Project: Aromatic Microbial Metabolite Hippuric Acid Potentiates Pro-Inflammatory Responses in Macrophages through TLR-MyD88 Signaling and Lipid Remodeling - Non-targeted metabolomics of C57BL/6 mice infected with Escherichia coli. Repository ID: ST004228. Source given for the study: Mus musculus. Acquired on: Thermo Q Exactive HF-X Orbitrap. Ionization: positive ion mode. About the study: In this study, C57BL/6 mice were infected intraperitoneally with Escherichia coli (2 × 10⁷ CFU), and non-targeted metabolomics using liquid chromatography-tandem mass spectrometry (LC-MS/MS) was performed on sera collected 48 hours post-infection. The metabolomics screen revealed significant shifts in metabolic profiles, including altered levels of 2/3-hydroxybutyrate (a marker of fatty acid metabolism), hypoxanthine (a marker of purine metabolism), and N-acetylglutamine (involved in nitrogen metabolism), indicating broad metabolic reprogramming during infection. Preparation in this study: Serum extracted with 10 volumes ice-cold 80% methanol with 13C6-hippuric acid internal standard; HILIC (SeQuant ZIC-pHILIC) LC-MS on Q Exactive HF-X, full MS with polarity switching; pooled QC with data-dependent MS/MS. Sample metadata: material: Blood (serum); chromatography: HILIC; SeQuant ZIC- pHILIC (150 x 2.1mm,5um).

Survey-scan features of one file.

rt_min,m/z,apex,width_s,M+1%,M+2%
11.11,140.011,1.6e5,44,-,-
11.11,137.133,1.1e5,13,-,-
11.13,280.994,1.4e6,43,-,-
11.13,123.041,5.3e5,60,-,-
11.13,239.968,4.0e5,24,-,-
11.13,257.978,3.5e5,46,-,-
11.13,194.005,2.3e5,17,-,-
11.13,282.992,2.1e5,24,-,-
11.13,212.120,2.0e5,56,-,-
11.13,194.020,1.6e5,55,-,-
11.13,204.124,1.1e5,96,-,-
11.14,158.961,2.2e6,20,-,-
11.14,704.865,1.3e6,125,-,-
11.14,314.944,4.2e5,37,-,-
11.14,88.233,2.3e5,154,-,-
11.14,176.962,1.7e5,17,-,-
11.14,105.070,1.7e5,38,-,-
11.16,98.984,1.2e6,281,-,-
11.16,315.942,4.8e5,45,-,-
11.16,162.985,2.2e5,28,-,-
11.16,415.932,2.1e5,30,-,-
11.16,176.981,1.5e5,8,-,-
11.16,200.165,1.3e5,103,-,-
11.16,538.164,1.1e5,55,-,-
11.16,158.097,1.1e5,8,-,-
11.16,450.880,1.1e5,9,-,-
11.18,528.900,4.2e6,246,6,-
11.18,369.962,7.3e5,58,-,-
11.18,104.107,4.7e5,26,-,-
11.18,210.061,2.8e5,16,-,-
11.18,290.945,2.0e5,15,-,-
11.18,176.985,1.9e5,20,-,-
11.18,275.913,1.7e5,15,-,-
11.18,199.016,1.3e5,35,-,-
11.18,86.097,1.3e5,62,-,-
11.20,176.967,1.1e6,52,-,-
11.20,354.940,7.8e5,86,-,-
11.20,353.939,7.4e5,122,-,-
11.20,374.905,2.6e5,33,-,-
11.20,212.070,2.4e5,16,-,-
11.20,280.035,1.8e5,17,-,-
11.20,212.128,1.2e5,17,-,-
11.20,106.065,1.1e5,9,-,-
11.22,195.123,1.7e6,16,-,-
11.22,199.988,1.1e6,62,-,-
11.22,176.953,3.7e5,16,-,-
11.22,280.264,3.5e5,386,-,-
11.22,352.949,2.3e5,19,-,-
11.22,281.995,1.8e5,30,-,-
11.22,322.935,1.8e5,19,-,-
11.22,125.060,1.5e5,79,-,-
11.22,414.849,1.5e5,38,-,-
11.22,164.982,1.4e5,27,-,-
11.24,164.067,2.0e5,79,-,-
11.24,429.090,1.4e5,52,-,-
11.24,327.079,1.3e5,17,-,-
11.24,165.091,1.2e5,11,-,-
11.26,141.114,2.3e6,52,-,-
11.26,176.958,2.7e5,19,-,-
11.26,194.995,2.4e5,47,-,-
11.26,194.982,2.1e5,27,-,-
11.26,316.940,1.7e5,35,-,-
11.26,97.076,1.4e5,7,-,-
11.28,176.975,7.4e5,33,12,-
11.28,147.102,1.8e5,38,-,-
11.28,192.123,1.3e5,19,-,-
11.28,234.186,1.2e5,17,-,-
11.29,113.161,1.4e6,4,-,-
11.29,113.154,7.1e5,9,-,-
11.29,95.997,2.7e5,13,-,-
11.29,132.066,1.9e5,42,-,-
11.29,212.112,1.4e5,64,-,-
11.29,212.165,1.2e5,60,-,-
11.31,113.160,8.8e5,12,-,-
11.31,352.949,2.2e5,16,-,-
11.31,409.853,1.7e5,39,-,-
11.31,64.103,1.7e5,9,-,-
11.31,447.118,1.4e5,37,-,-
11.33,69.138,1.3e6,7,-,-
11.33,176.976,9.2e5,36,-,-
11.33,113.157,4.8e5,12,-,-
11.33,273.918,3.6e5,30,-,-
11.33,530.904,2.0e5,36,-,-
11.33,179.107,1.9e5,11,-,-
11.35,113.156,5.8e5,6,-,-
11.35,113.170,4.8e5,13,-,-
11.35,377.948,1.5e5,69,-,-
11.35,256.264,1.2e5,137,-,-
11.35,200.173,1.1e5,7,-,-
11.37,127.076,4.3e5,6,-,-
11.37,110.105,1.5e5,53,-,-
11.37,218.139,1.5e5,24,-,-
11.37,164.137,1.2e5,131,-,-
11.39,158.961,1.8e6,6,-,-
11.39,69.138,1.6e6,9,-,-
11.39,66.116,6.0e5,15,-,-
11.39,139.018,3.2e5,321,-,-
11.39,58.065,1.7e5,29,-,-
11.39,585.818,1.3e5,42,-,-
11.41,112.158,1.8e6,15,-,-
11.41,64.103,4.5e5,13,-,-
11.41,157.989,3.4e5,36,-,-
11.41,113.515,2.3e5,11,-,-
11.41,112.815,2.2e5,10,-,-
11.41,278.248,1.6e5,47,-,-
11.41,712.850,1.4e5,12,-,-
11.43,152.129,3.9e6,9,-,-
11.43,68.130,5.0e5,12,-,-
11.43,186.161,4.7e5,56,-,-
11.43,176.986,1.4e5,34,-,-
11.43,291.641,1.2e5,12,-,-
11.44,205.159,1.5e5,65,-,-
11.44,124.087,1.2e5,55,-,-
11.44,210.171,1.1e5,11,-,-
11.46,552.858,1.1e5,30,-,-
11.48,158.961,1.6e6,35,-,-
11.48,113.175,4.3e5,6,-,-
11.48,127.076,3.5e5,4,-,-
11.48,95.997,2.0e5,10,-,-
11.48,210.113,1.6e5,17,-,-
11.48,225.185,1.3e5,11,-,-
11.48,82.065,1.1e5,39,-,-
11.50,239.140,4.5e6,88,-,-
11.50,113.154,6.5e5,13,-,-
11.50,177.092,1.4e5,6,-,-
11.50,156.081,1.3e5,15,-,-
11.52,171.113,5.2e6,8,-,-
11.52,195.123,1.9e6,25,-,-
11.52,90.055,1.3e5,26,-,-
11.52,204.160,1.3e5,43,-,-
11.54,74.097,1.9e6,123,5,-
11.54,61.040,1.7e6,36,-,-
11.54,194.003,3.4e5,16,-,-
11.54,146.082,1.6e5,24,-,-
11.54,726.832,1.1e5,9,-,-
11.56,102.067,1.7e5,11,-,-
11.56,371.102,1.3e5,32,-,-
11.56,212.108,1.2e5,12,-,-
11.56,144.110,1.2e5,39,-,-
11.56,186.113,1.2e5,27,-,-
11.58,212.091,7.0e5,26,-,-
11.58,193.993,4.1e5,52,-,-
11.58,176.953,2.6e5,47,-,-
11.58,69.070,1.4e5,71,-,-
11.58,62.060,1.3e5,70,-,-
11.58,392.916,1.1e5,10,-,-
11.59,124.097,3.5e6,22,-,-
11.59,614.774,2.0e5,16,-,-
11.59,137.133,1.3e5,50,-,-
11.59,112.076,1.1e5,6,-,-
11.61,97.102,1.7e5,10,-,-
11.61,166.108,1.4e5,47,-,-
11.61,360.922,1.2e5,41,-,-
11.63,151.097,2.3e6,31,-,-
11.63,128.071,1.6e5,55,-,-
11.63,251.201,1.2e5,18,-,-
11.63,180.087,1.0e5,5,-,-
11.65,217.108,4.8e6,34,-,-
11.65,172.134,2.8e6,47,-,-
11.65,414.863,2.0e5,79,-,-
11.65,246.134,1.1e5,63,-,-
11.67,152.129,4.5e6,27,-,-
11.67,194.003,3.1e5,33,-,-
11.67,399.251,1.6e5,188,-,-
11.67,106.065,1.3e5,36,-,-
11.67,226.181,1.1e5,68,-,-
11.69,219.995,2.2e5,165,-,-
11.69,129.066,1.4e5,106,-,-
11.69,191.128,1.3e5,186,-,-
11.71,176.976,5.7e5,33,-,-
11.71,176.992,2.2e5,25,-,-
11.71,104.046,1.6e5,111,-,-
11.71,212.114,1.5e5,65,-,-
11.71,176.985,1.3e5,32,-,-
11.71,280.035,1.2e5,16,-,-
11.73,176.092,1.4e5,105,-,-
11.73,169.127,1.2e5,68,-,-
11.74,80.050,1.2e6,204,-,-
11.74,550.870,3.4e5,282,-,-
11.74,126.103,1.1e5,37,-,-
11.76,158.118,2.5e5,36,-,-
11.76,102.055,1.4e5,27,-,-
11.76,180.066,1.1e5,47,-,-
11.76,339.346,1.1e5,28,-,-
11.78,127.076,4.7e5,17,-,-
11.78,281.995,1.3e5,17,-,-
11.78,270.280,1.1e5,41,-,-
11.80,536.886,2.5e5,157,-,-
11.80,110.105,1.3e5,26,-,-
11.80,115.964,1.3e5,19,-,-
11.80,416.874,1.1e5,19,-,-
11.82,140.156,3.2e5,12,-,-
11.82,95.997,1.9e5,23,-,-
11.84,193.994,3.0e5,17,-,-
11.84,447.118,1.1e5,7,-,-
11.86,198.113,1.3e5,135,-,-
11.88,709.673,1.8e5,15,-,-
11.88,167.143,1.2e5,27,-,-
11.88,284.295,1.1e5,25,-,-
11.89,101.071,1.3e5,32,-,-
11.91,251.001,1.2e5,9,-,-
11.91,144.139,1.1e5,76,-,-
11.91,126.067,1.1e5,11,-,-
11.93,151.097,2.2e6,17,-,-
11.93,194.003,2.9e5,36,-,-
11.93,105.070,1.9e5,27,-,-
11.93,464.144,1.8e5,195,-,-
11.93,114.094,1.4e5,12,-,-
11.93,123.056,1.4e5,43,-,-
11.93,208.155,1.1e5,34,-,-
11.97,172.134,2.7e6,8,-,-
11.97,61.040,1.9e6,19,-,-
11.97,119.086,3.2e5,81,-,-
11.97,194.005,1.2e5,15,-,-
11.99,151.097,2.1e6,70,-,-
11.99,176.978,2.3e5,37,-,-
11.99,352.948,1.6e5,45,-,-
12.01,204.124,1.2e5,53,-,-
12.01,153.159,1.2e5,15,-,-
12.03,165.128,1.2e5,9,-,-
12.03,139.051,1.0e5,30,-,-
12.04,162.164,2.9e6,6,-,-
12.04,150.113,1.3e5,28,-,-
12.06,152.129,4.3e6,16,-,-
12.06,62.060,8.2e5,15,-,-
12.06,114.055,1.2e5,62,-,-
12.10,190.144,1.1e5,43,-,-
12.12,162.164,4.2e6,5,13,-
12.12,212.090,6.5e5,23,-,-
12.12,277.200,2.1e5,167,-,-
12.12,143.071,1.2e5,77,-,-
12.12,202.108,1.2e5,47,-,-
12.12,242.159,1.1e5,70,-,-
12.14,217.108,5.1e6,15,-,-
12.14,158.961,1.2e6,108,-,-
12.14,212.107,1.3e5,20,-,-
12.14,112.076,1.3e5,24,-,-
12.14,596.853,1.3e5,29,-,-
12.16,728.809,4.3e5,241,-,-
12.16,105.070,1.7e5,8,-,-
12.16,95.997,1.5e5,12,-,-
12.16,127.087,1.3e5,56,-,-
12.18,176.968,5.6e5,18,-,-
12.18,127.076,5.1e5,79,-,-
12.18,129.055,1.4e5,147,-,-
12.18,117.103,1.1e5,20,-,-
12.20,152.129,4.1e6,5,-,-
12.20,124.097,3.9e6,35,-,-
12.20,394.892,7.9e5,253,-,-
12.20,176.976,5.8e5,106,-,-
12.20,212.105,1.9e5,45,-,-
12.20,176.979,1.8e5,23,-,-
12.21,219.196,1.2e5,90,-,-
12.21,58.065,1.2e5,19,-,-
12.21,192.124,1.1e5,47,-,-
12.23,172.134,2.7e6,21,-,-
12.23,159.158,1.5e5,101,-,-
12.23,215.103,1.1e5,7,-,-
12.25,155.130,2.6e5,72,-,-
12.25,164.129,1.3e5,37,-,-
12.25,165.091,1.1e5,17,-,-
12.25,102.055,1.1e5,44,-,-
12.27,173.165,1.1e5,16,-,-
12.29,61.040,1.9e6,11,-,-
12.29,105.070,1.3e5,28,-,-
12.29,137.025,1.1e5,39,-,-
12.31,239.140,4.4e6,19,-,-
12.31,352.924,1.9e5,64,-,-
12.31,377.948,1.4e5,176,-,-
12.31,227.201,1.4e5,182,-,-
12.31,360.922,1.2e5,10,-,-
12.31,164.137,1.1e5,62,-,-
12.31,207.175,1.1e5,53,-,-
12.33,585.818,1.3e5,25,-,-
12.33,200.165,1.2e5,23,-,-
12.33,88.040,1.1e5,54,-,-
12.35,123.081,2.3e5,124,-,-
12.36,212.103,5.3e5,12,-,-
12.38,59.061,5.3e6,5,-,-
12.38,244.119,1.4e5,148,-,-
12.38,97.101,1.3e5,211,-,-
12.38,223.064,1.3e5,21,-,-
12.38,204.160,1.1e5,64,-,-
12.40,447.118,1.2e5,95,-,-
12.44,256.264,1.2e5,138,-,-
12.46,155.143,1.2e5,27,-,-
12.48,162.113,2.7e5,9,-,-
12.48,352.949,1.6e5,41,-,-
12.48,136.062,1.3e5,24,-,-
12.48,127.087,1.2e5,25,-,-
12.50,124.097,3.5e6,20,-,-
12.50,276.196,9.3e5,513,-,-
12.50,187.133,1.1e5,74,-,-
12.51,217.108,4.9e6,24,-,-
12.53,172.134,2.7e6,28,-,-
12.53,100.112,3.0e5,37,-,-
12.53,194.003,2.4e5,17,-,-
12.55,195.123,1.6e6,9,-,-
12.55,596.853,1.2e5,20,-,-
12.55,371.316,1.1e5,83,-,-
12.57,100.087,2.6e5,46,-,-
12.57,284.295,1.0e5,18,-,-
12.59,198.954,3.4e6,28,-,-
12.59,202.108,1.1e5,46,-,-
12.61,176.967,4.9e5,7,-,-
12.61,90.055,1.2e5,74,-,-
12.63,212.106,1.8e5,12,-,-
12.67,186.113,1.4e5,167,-,-
12.67,112.076,1.3e5,80,-,-
12.67,264.160,1.0e5,36,-,-
12.68,86.097,4.9e5,19,-,-
12.68,146.082,1.6e5,237,-,-
12.68,174.161,1.4e5,77,-,-
12.68,139.051,1.3e5,50,-,-
12.68,166.087,1.0e5,12,-,-
12.72,79.021,1.3e6,99,-,-
12.72,176.967,5.0e5,12,-,-
12.74,74.060,9.4e5,14,-,-
12.74,212.090,7.0e5,50,-,-
12.76,124.097,3.8e6,10,-,-
12.76,246.134,1.3e5,67,-,-
12.76,227.128,1.3e5,164,-,-
12.76,270.280,1.2e5,27,-,-
12.76,165.090,1.1e5,20,-,-
12.78,352.948,1.5e5,8,-,-
12.80,239.140,4.5e6,30,-,-
12.80,72.081,1.6e6,47,-,-
12.80,566.847,1.8e5,33,-,-
12.80,223.064,1.1e5,38,-,-
12.80,144.110,1.0e5,49,-,-
12.82,152.129,3.6e6,9,-,-
12.82,352.924,1.6e5,32,-,-
12.82,114.089,1.3e5,18,-,-
12.82,163.039,1.2e5,83,-,-
12.82,200.202,1.1e5,27,-,-
12.82,393.921,1.0e5,10,-,-
12.83,393.908,1.9e5,118,-,-
12.83,82.065,1.1e5,32,-,-
12.85,152.129,4.3e6,9,-,-
12.89,217.108,5.0e6,19,-,-
12.89,195.123,1.5e6,30,-,-
12.89,136.022,1.4e6,46,-,-
12.89,105.070,1.4e5,16,-,-
12.89,102.055,1.2e5,38,-,-
12.89,116.082,1.1e5,45,-,-
12.91,172.134,2.6e6,7,-,-
12.91,114.094,1.6e5,7,-,-
12.91,204.124,1.5e5,62,-,-
12.91,300.646,1.4e5,98,-,-
12.91,200.165,1.2e5,108,-,-
12.91,220.134,1.2e5,41,-,-
12.91,150.113,1.1e5,52,-,-
12.93,72.081,1.9e6,23,-,-
12.93,176.968,4.1e5,10,-,-
12.93,352.948,1.4e5,28,-,-
12.93,169.127,1.2e5,51,-,-
12.93,101.071,1.1e5,42,-,-
12.95,124.097,3.6e6,7,-,-
12.95,91.055,2.2e6,125,-,-
12.95,162.113,4.6e5,5,-,-
12.95,69.070,1.6e5,131,-,-
12.95,176.958,1.3e5,28,-,-
12.95,180.087,1.1e5,35,-,-
12.97,392.288,1.4e5,94,-,-
12.98,187.133,1.0e5,24,-,-
13.00,212.091,6.7e5,36,-,-
13.02,234.186,1.4e5,249,-,-
13.04,59.061,5.1e6,8,-,-
13.04,210.134,1.4e5,37,-,-
13.04,131.163,1.1e5,67,-,-
13.04,58.065,1.1e5,16,-,-
13.06,726.848,3.1e5,225,-,-
13.06,137.133,1.3e5,70,-,-
13.08,180.102,1.2e5,64,-,-
13.08,327.079,1.1e5,95,-,-
13.12,217.108,4.6e6,5,-,-
13.12,151.097,1.7e6,16,-,-
13.14,172.134,2.4e6,5,-,-
13.14,174.161,1.5e5,7,-,-
13.14,110.105,1.3e5,230,-,-
13.15,105.070,1.6e5,17,-,-
13.15,162.985,1.4e5,24,-,-
13.19,118.123,1.3e5,182,-,-
13.21,200.201,1.1e5,25,-,-
13.25,552.846,1.1e6,282,-,-
13.25,352.923,1.7e5,105,-,-
13.25,139.051,1.2e5,33,-,-
13.27,217.108,4.9e6,17,-,-
13.27,172.134,2.6e6,9,-,-
13.27,149.097,1.2e5,12,-,-
13.27,178.108,1.1e5,15,-,-
13.27,393.920,1.1e5,28,-,-
13.29,390.883,1.1e5,16,-,-
13.29,164.137,1.1e5,49,-,-
13.29,208.155,1.1e5,72,-,-
13.30,119.086,3.1e5,17,-,-
13.30,85.051,2.6e5,359,-,-
13.30,408.856,2.2e5,75,-,-
13.30,232.191,1.5e5,94,-,-
13.30,95.997,1.2e5,12,-,-
